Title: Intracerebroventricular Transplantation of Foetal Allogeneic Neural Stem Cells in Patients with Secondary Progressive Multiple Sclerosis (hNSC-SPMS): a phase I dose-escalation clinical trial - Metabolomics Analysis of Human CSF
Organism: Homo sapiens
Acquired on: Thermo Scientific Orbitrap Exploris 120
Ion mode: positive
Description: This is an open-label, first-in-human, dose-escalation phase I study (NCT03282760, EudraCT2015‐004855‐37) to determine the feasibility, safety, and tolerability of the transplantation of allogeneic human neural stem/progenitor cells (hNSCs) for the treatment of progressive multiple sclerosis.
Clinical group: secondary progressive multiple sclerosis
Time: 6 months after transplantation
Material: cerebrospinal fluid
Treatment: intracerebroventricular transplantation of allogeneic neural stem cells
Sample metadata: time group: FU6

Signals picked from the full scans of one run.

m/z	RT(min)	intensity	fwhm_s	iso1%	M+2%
858.2083	3.09	7.3e4	3	-	-
803.1586	3.09	5.5e4	3	43	-
692.8351	3.09	5.5e4	5	-	-
690.1414	3.09	5.4e4	3	47	50
439.1503	3.09	4.4e4	2	-	-
614.1431	3.10	3.2e5	2	57	31
540.8897	3.10	2.9e5	5	-	-
216.9227	3.10	2.6e5	14	-	-
501.3765	3.10	1.9e5	2	28	-
695.0965	3.10	1.7e5	2	55	43
420.8851	3.10	1.3e5	11	-	-
352.8976	3.10	1.1e5	12	-	-
371.1627	3.10	6.1e4	6	-	-
496.4212	3.10	5.7e4	2	30	-
744.1755	3.10	4.9e4	2	64	-
743.1751	3.10	4.9e4	3	-	-
653.1247	3.10	4.8e4	2	51	-
294.9390	3.10	7.0e5	12	-	-
608.8773	3.10	2.5e5	5	12	-
770.8514	3.10	1.6e5	5	13	-
89.5068	3.10	1.3e5	19	-	-
228.9556	3.10	7.8e4	12	-	-
906.8264	3.10	6.3e4	4	-	-
124.0870	3.11	2.9e5	1	-	-
387.1326	3.11	2.3e5	1	25	20
83.0605	3.11	2.0e5	1	-	-
369.1219	3.11	1.1e5	1	-	-
325.2713	3.11	6.1e4	5	-	-
422.8821	3.11	4.9e4	11	-	-
432.9181	3.11	4.4e4	11	-	-
567.8921	3.11	4.2e4	5	52	-
110.5218	3.11	4.1e4	4	-	-
457.3502	3.11	2.6e5	2	37	-
254.2115	3.11	1.1e5	1	-	-
597.1167	3.11	9.4e4	3	58	32
431.3844	3.12	2.2e5	2	29	-
515.1023	3.12	1.5e5	2	34	30
227.1642	3.12	8.2e4	2	-	-
336.3261	3.12	8.0e4	1	-	-
368.3160	3.12	7.9e4	1	-	-
199.1930	3.12	6.1e4	1	-	-
748.2456	3.12	6.0e4	1	-	-
250.1777	3.12	6.2e5	2	15	-
191.1430	3.12	6.0e5	2	16	-
198.1852	3.12	5.7e5	2	14	-
173.1325	3.12	5.2e5	2	14	-
840.1579	3.12	4.0e5	1	72	58
476.2961	3.12	3.8e5	1	22	-
209.1774	3.12	3.5e5	1	13	-
413.3239	3.12	3.3e5	2	22	-
266.1727	3.12	3.1e5	2	15	-
221.1750	3.12	2.4e5	2	15	-
354.3367	3.12	2.3e5	1	34	-
362.3030	3.12	2.2e5	2	21	-
793.6281	3.12	1.9e5	1	40	-
424.2825	3.12	1.9e5	1	25	-
163.1481	3.12	1.8e5	2	-	-
406.2928	3.12	1.5e5	2	26	-
192.1508	3.12	1.4e5	1	-	-
522.2045	3.12	1.2e5	1	-	-
771.6464	3.12	1.2e5	1	-	-
193.1586	3.12	1.1e5	1	-	-
237.0801	3.12	1.1e5	1	-	-
567.1157	3.12	1.1e5	1	-	-
211.1692	3.12	1.0e5	2	-	-
170.1539	3.12	9.8e4	1	-	-
181.1587	3.12	9.8e4	2	-	-
680.2586	3.12	9.3e4	2	-	-
285.2173	3.12	8.2e4	2	-	-
227.1875	3.12	7.7e4	1	-	-
544.2839	3.12	7.5e4	2	-	-
267.2067	3.12	7.3e4	2	-	-
222.1829	3.12	7.3e4	2	-	-
868.1896	3.12	7.3e4	1	74	61
612.2713	3.12	7.2e4	2	-	-
210.1851	3.12	7.2e4	1	-	-
220.1672	3.12	6.5e4	2	-	-
449.1140	3.12	6.4e4	1	-	-
249.1699	3.12	6.4e4	1	-	-
704.1928	3.12	6.1e4	1	-	-
175.1481	3.12	5.5e4	2	-	-
805.1216	3.12	5.2e4	1	-	-
429.3687	3.12	5.2e4	1	-	-
364.9306	3.12	4.0e4	5	-	-
429.0888	3.13	2.9e5	2	27	19
447.0998	3.13	4.9e5	1	30	19
537.0690	3.13	9.0e4	1	37	-
406.9526	3.13	4.8e4	11	-	-
469.0814	3.14	1.5e5	2	39	19
105.9537	3.14	1.2e5	14	-	-
88.1122	3.14	7.2e4	22	-	-
575.1057	3.14	7.1e4	7	-	-
369.2976	3.14	2.4e5	2	18	-
110.5218	3.15	4.0e4	2	-	-
854.2091	3.15	8.2e4	2	-	-
859.1647	3.15	3.4e5	2	75	65
710.1683	3.15	1.1e5	4	-	-
83.0605	3.15	1.1e5	1	-	-
787.0895	3.15	7.4e4	1	61	46
857.1850	3.15	7.1e4	4	-	-
703.4550	3.15	6.9e4	4	48	-
723.1645	3.15	4.6e4	1	54	-
709.1487	3.16	4.0e5	2	52	40
702.2141	3.16	2.8e5	2	58	38
858.1840	3.16	6.4e4	4	63	-
704.1932	3.16	5.6e4	1	64	46
675.4235	3.16	3.9e5	3	47	13
670.4683	3.16	1.2e5	2	54	-
776.2328	3.16	9.4e4	4	68	-
794.2072	3.16	7.5e4	2	-	-
254.2115	3.16	6.5e4	2	-	-
256.2271	3.16	6.4e4	2	-	-
802.1606	3.16	5.5e4	3	-	-
272.2221	3.16	5.3e4	2	-	-
698.4997	3.16	5.2e4	4	48	-
671.2206	3.16	4.6e4	3	62	-
690.1416	3.16	4.6e4	3	-	-
325.2714	3.16	4.3e4	2	-	-
295.9423	3.16	4.3e4	12	-	-
552.1972	3.17	3.6e5	2	43	21
557.1526	3.17	1.8e5	2	46	-
800.1630	3.17	1.3e5	3	-	-
627.1194	3.17	8.3e4	4	51	28
905.0798	3.17	6.7e4	2	79	61
581.1143	3.17	4.3e4	4	32	31
636.1486	3.17	4.7e4	11	-	-
717.0788	3.17	4.5e4	1	-	-
98.5122	3.18	1.9e5	19	-	-
782.1889	3.18	1.5e5	5	-	-
763.0841	3.18	9.5e4	1	53	47
784.1873	3.18	5.6e4	4	41	-
778.2311	3.18	5.4e4	4	46	-
209.1536	3.18	5.9e5	2	11	-
250.1777	3.18	5.2e5	2	12	-
614.1431	3.18	3.2e5	2	-	-
198.1852	3.18	2.9e5	2	14	-
191.1430	3.18	2.7e5	2	13	-
476.2961	3.18	2.6e5	2	22	-
173.1324	3.18	2.4e5	2	13	-
362.3030	3.18	1.9e5	2	23	-
793.6282	3.18	1.5e5	1	45	13
597.1166	3.18	1.3e5	2	49	31
163.1481	3.18	1.2e5	2	-	-
616.1398	3.18	1.1e5	2	-	-
193.1587	3.18	1.1e5	1	-	-
220.1672	3.18	1.0e5	2	-	-
211.1692	3.18	1.0e5	2	-	-
222.1829	3.18	9.0e4	1	-	-
544.2836	3.18	8.4e4	2	24	-
245.1747	3.18	7.6e4	2	-	-
249.1700	3.18	7.4e4	2	-	-
294.1676	3.18	5.9e4	2	-	-
192.1507	3.18	4.8e4	1	-	-
394.3292	3.18	4.8e4	2	-	-
762.1807	3.18	4.0e4	3	-	-
208.1696	3.19	2.9e5	2	16	-
266.1727	3.19	2.5e5	2	13	-
221.1750	3.19	2.3e5	2	14	-
431.3844	3.19	1.1e5	2	28	-
209.1774	3.19	1.1e5	2	-	-
181.1587	3.19	1.1e5	2	-	-
771.6459	3.19	8.8e4	1	42	-
424.2826	3.19	8.0e4	2	21	-
175.1481	3.19	6.8e4	2	-	-
680.2583	3.19	6.2e4	2	40	-
227.1642	3.19	5.1e4	1	-	-
612.2711	3.19	4.4e4	1	-	-
781.1883	3.20	2.0e5	5	-	-
744.8524	3.20	7.4e4	6	-	-
767.1363	3.20	5.0e4	4	52	-
702.8640	3.20	2.7e5	6	-	-
571.1680	3.20	2.1e5	1	40	21
783.1873	3.20	1.2e5	4	-	-
431.9173	3.20	9.9e4	6	-	-
624.8477	3.20	5.1e4	6	-	-
581.4393	3.20	4.6e4	3	39	-
917.1531	3.20	1.2e5	4	87	70
488.8727	3.20	1.1e5	11	-	-
649.1456	3.20	6.4e4	2	46	49
124.0871	3.21	3.1e5	1	-	-
83.0605	3.21	1.8e5	1	-	-
912.1976	3.21	1.5e5	4	83	64
764.1601	3.21	4.4e4	2	-	-
765.1593	3.21	4.2e4	2	67	-
498.9015	3.22	7.5e5	11	9	-
566.8889	3.22	4.5e5	12	11	-
634.8765	3.22	2.6e5	12	13	-
472.9021	3.22	2.3e5	11	9	-
635.0726	3.22	2.2e5	1	50	36
103.9555	3.22	2.1e5	8	-	-
838.8387	3.22	1.6e5	6	-	-
556.8602	3.22	7.8e4	12	-	-
783.1671	3.22	6.3e4	2	-	-
785.1652	3.22	4.4e4	1	-	-
642.1756	3.23	1.0e5	2	67	38
597.1166	3.23	8.5e4	3	56	-
906.8263	3.23	7.3e4	5	-	-
687.0858	3.23	4.5e4	2	40	-
663.1402	3.23	8.7e4	2	-	-
676.8646	3.23	7.3e4	6	-	-
665.1378	3.23	5.3e4	2	-	-
334.3106	3.23	4.8e4	1	-	-
537.4130	3.24	6.5e4	3	-	-
521.2036	3.24	2.3e5	1	42	17
840.1581	3.24	6.4e4	1	70	65
845.1130	3.24	1.2e5	2	82	55
579.1059	3.24	6.1e4	3	45	-
367.2456	3.24	4.3e4	2	-	-
859.1650	3.25	2.2e5	3	70	58
799.1625	3.25	1.6e5	2	71	50
709.1485	3.25	8.9e4	2	43	37
83.0605	3.25	1.9e5	1	-	-
794.2068	3.25	4.9e4	2	65	45
854.2100	3.25	4.4e4	2	-	-
140.0683	3.26	1.8e5	2	-	-
479.3708	3.26	1.1e5	1	28	-
248.1476	3.26	7.6e4	2	-	-
935.1628	3.26	7.5e4	2	76	62
267.2683	3.26	5.5e4	2	-	-
630.1747	3.26	4.2e5	2	46	33
703.1174	3.26	3.6e5	2	52	37
639.1010	3.26	1.7e5	2	51	30
725.0993	3.26	1.2e5	2	53	30
381.2976	3.26	5.1e4	2	-	-
763.0840	3.27	3.8e5	2	49	40
657.1128	3.27	1.9e5	2	58	23
785.0656	3.27	1.2e5	2	49	36
717.0786	3.27	9.0e4	1	56	31
567.0614	3.27	4.8e4	2	-	-
783.1673	3.27	3.4e5	2	56	51
655.1044	3.27	9.5e4	2	59	-
778.2119	3.27	8.5e4	2	58	55
105.9537	3.27	7.9e4	1	-	-
715.1542	3.28	7.7e4	3	58	44
113.0711	3.28	3.2e5	1	-	-
124.0870	3.28	3.1e5	1	-	-
83.0605	3.28	2.7e5	1	-	-
99.0555	3.28	2.2e5	1	-	-
87.0918	3.28	1.6e5	1	-	-
101.0712	3.28	7.8e4	1	-	-
664.2862	3.29	4.0e5	2	47	27
663.1400	3.29	1.0e5	1	53	-
488.8727	3.29	7.8e4	1	-	-
932.2058	3.29	4.3e4	4	-	-
123.9645	3.29	2.1e5	4	-	-
775.1567	3.29	1.0e5	1	45	-
676.8649	3.29	6.9e4	2	-	-
521.2036	3.29	5.7e4	1	-	-
118.1228	3.29	4.6e4	1	-	-
846.1143	3.30	1.0e5	1	-	-
114.0735	3.30	9.2e4	3	-	-
744.8521	3.30	6.4e4	2	-	-
617.1198	3.30	7.2e5	4	-	-
616.1416	3.30	2.2e5	4	-	-
668.1774	3.30	7.8e4	2	-	-
281.0517	3.31	2.9e5	2	-	-
429.0887	3.32	6.1e5	2	22	-
308.0256	3.32	5.8e5	1	-	-
167.0554	3.32	4.8e5	2	-	-
207.0323	3.32	3.6e5	2	-	-
149.0449	3.32	3.0e5	2	-	-
691.1097	3.32	2.6e5	2	-	-
322.0776	3.32	2.6e5	2	-	-
299.0793	3.32	2.4e5	2	-	-
242.0737	3.32	2.3e5	3	-	-
158.4125	3.32	2.0e5	2	-	-
225.0429	3.32	1.9e5	2	-	-
359.0286	3.32	1.8e5	2	-	-
250.0558	3.32	1.8e5	1	-	-
73.0464	3.32	1.7e5	2	-	-
769.1250	3.32	5.8e5	3	69	54
264.0901	3.32	5.7e5	2	-	-
770.8517	3.32	3.4e5	2	-	-
190.0714	3.32	3.2e5	2	-	-
665.0875	3.32	2.2e5	2	66	-
693.1067	3.32	1.7e5	2	-	-
595.1376	3.33	4.6e5	3	49	47
298.0819	3.33	4.5e5	2	-	-
653.1216	3.33	2.5e5	2	-	-
449.1141	3.33	2.3e5	2	-	-
249.0585	3.33	2.1e5	2	-	-
382.0444	3.33	1.8e5	3	-	-
603.1022	3.33	1.8e5	3	-	-
243.0710	3.33	1.6e5	2	-	-
623.0943	3.33	1.3e5	2	-	-
705.1351	3.33	2.2e5	3	-	-
87.0918	3.34	7.2e5	1	-	-
654.2103	3.34	5.3e5	3	-	-
615.1639	3.34	2.3e5	3	-	-
130.1591	3.34	1.3e5	2	-	-
723.1647	3.34	1.1e5	2	-	-
114.0735	3.35	4.0e5	2	-	-
668.1771	3.35	2.0e5	2	44	-
537.1499	3.35	1.3e5	2	-	-
702.2139	3.35	5.5e5	2	51	38
80.0495	3.35	5.1e5	3	-	-
123.9645	3.35	2.2e5	2	-	-
775.1567	3.35	2.2e5	1	-	-
103.9555	3.35	1.6e5	2	-	-
914.1959	3.35	1.2e5	2	-	-
105.9537	3.35	9.4e4	2	-	-
170.0964	3.35	7.5e4	2	-	-
67.0416	3.35	7.5e4	2	-	-
729.1507	3.35	6.6e4	1	-	-
486.1126	3.36	2.9e5	20	-	-
776.1579	3.36	1.9e5	1	59	-
912.1970	3.36	1.8e5	2	-	-
69.0447	3.36	1.2e5	2	-	-
920.1519	3.36	8.2e4	2	-	-
743.1746	3.36	8.1e4	1	61	-
213.1417	3.36	7.6e4	1	-	-
105.0425	3.36	6.5e4	1	-	-
582.2076	3.36	4.8e4	1	-	-
554.1762	3.36	6.3e5	2	37	26
693.1176	3.36	2.5e5	2	66	42
667.1768	3.36	2.5e5	2	-	-
917.1527	3.36	1.7e5	3	72	-
719.2057	3.36	1.5e5	2	56	39
710.1676	3.36	1.3e5	2	-	-
688.1620	3.36	9.1e4	1	45	57
745.1546	3.36	8.3e4	2	-	-
158.0964	3.36	6.7e4	1	-	-
856.2074	3.36	6.4e4	2	-	-
141.1023	3.36	6.2e4	1	-	-
383.2042	3.36	5.9e4	1	-	-
671.1350	3.36	5.2e4	1	-	-
809.2243	3.36	4.2e4	1	-	-
871.3982	3.37	8.5e4	4	72	44
746.1552	3.37	7.2e4	2	54	-
471.3658	3.37	6.7e4	1	-	-
855.2062	3.37	6.5e4	2	-	-
136.0482	3.37	5.2e4	1	-	-
799.3791	3.37	4.8e4	4	-	-
488.1096	3.37	4.7e4	9	-	-
727.1433	3.37	4.6e4	1	-	-
714.2503	3.37	4.3e4	2	-	-
859.1290	3.37	4.0e4	2	-	-
140.0683	3.37	2.1e5	3	-	-
385.1783	3.37	4.8e4	1	-	-
248.1476	3.38	8.3e4	3	-	-
386.2752	3.38	1.1e5	2	49	-
906.8262	3.38	7.5e4	7	-	-
826.5001	3.38	6.2e4	2	47	-
739.6066	3.38	2.0e5	2	44	-
449.2851	3.38	8.5e4	2	-	-
427.3394	3.39	4.6e4	2	33	-
565.9312	3.39	4.2e4	2	-	-
771.0945	3.39	4.0e4	1	-	-
341.3051	3.39	4.8e5	2	23	-
267.2683	3.39	4.3e4	3	-	-
797.3795	3.40	1.6e5	4	60	-
124.0870	3.41	4.9e5	2	-	-
845.1131	3.41	3.2e5	2	78	65
807.2443	3.41	1.5e5	1	55	39
806.2441	3.41	1.5e5	1	-	-
841.1578	3.41	8.2e4	1	53	38
804.2276	3.41	4.0e4	2	-	-
113.0711	3.41	4.9e5	3	-	-
99.0555	3.41	4.7e5	3	-	-
619.0986	3.41	4.2e5	2	55	31
656.2265	3.41	2.2e5	4	45	-
123.0792	3.41	2.0e5	3	-	-
691.1381	3.41	2.0e5	3	55	41
562.1284	3.41	1.8e5	20	-	-
805.1495	3.41	1.7e5	1	68	44
614.1432	3.41	1.7e5	2	61	32
799.1414	3.41	1.2e5	2	60	65
163.0978	3.41	1.1e5	3	-	-
383.3134	3.41	8.9e4	1	-	-
655.1333	3.41	8.3e4	4	42	-
840.1573	3.41	8.1e4	1	-	-
95.0605	3.41	6.3e4	2	-	-
101.0348	3.41	6.2e4	2	-	-
161.0822	3.41	5.3e4	2	-	-
332.2877	3.41	5.1e4	7	-	-
176.1056	3.41	5.0e4	3	-	-
82.0526	3.41	4.6e4	5	-	-
579.1059	3.41	4.6e4	2	-	-
582.2076	3.41	4.0e4	5	-	-
248.1699	3.41	4.0e4	18	-	-
686.1828	3.42	2.4e5	3	55	45
147.9837	3.42	1.7e5	3	-	-
723.1646	3.42	1.0e5	3	55	-
701.1379	3.42	8.5e4	3	44	44
85.0761	3.42	7.4e5	2	-	-
83.0605	3.42	4.7e5	2	-	-
87.0918	3.42	2.3e5	2	-	-
123.9645	3.42	2.2e5	16	-	-
126.1027	3.42	2.0e5	2	-	-
111.0919	3.42	1.2e5	2	-	-
101.0711	3.42	1.2e5	2	-	-
153.1135	3.42	7.6e4	2	-	-
338.3419	3.42	4.0e4	14	-	-
649.1247	3.42	1.8e5	3	63	43
932.2047	3.42	4.9e4	5	-	-
136.0870	3.42	4.8e4	2	-	-
107.0606	3.43	8.4e4	2	-	-
723.1433	3.43	5.7e4	2	53	78
702.2141	3.44	5.3e5	3	65	42
313.2738	3.44	1.1e5	1	-	-
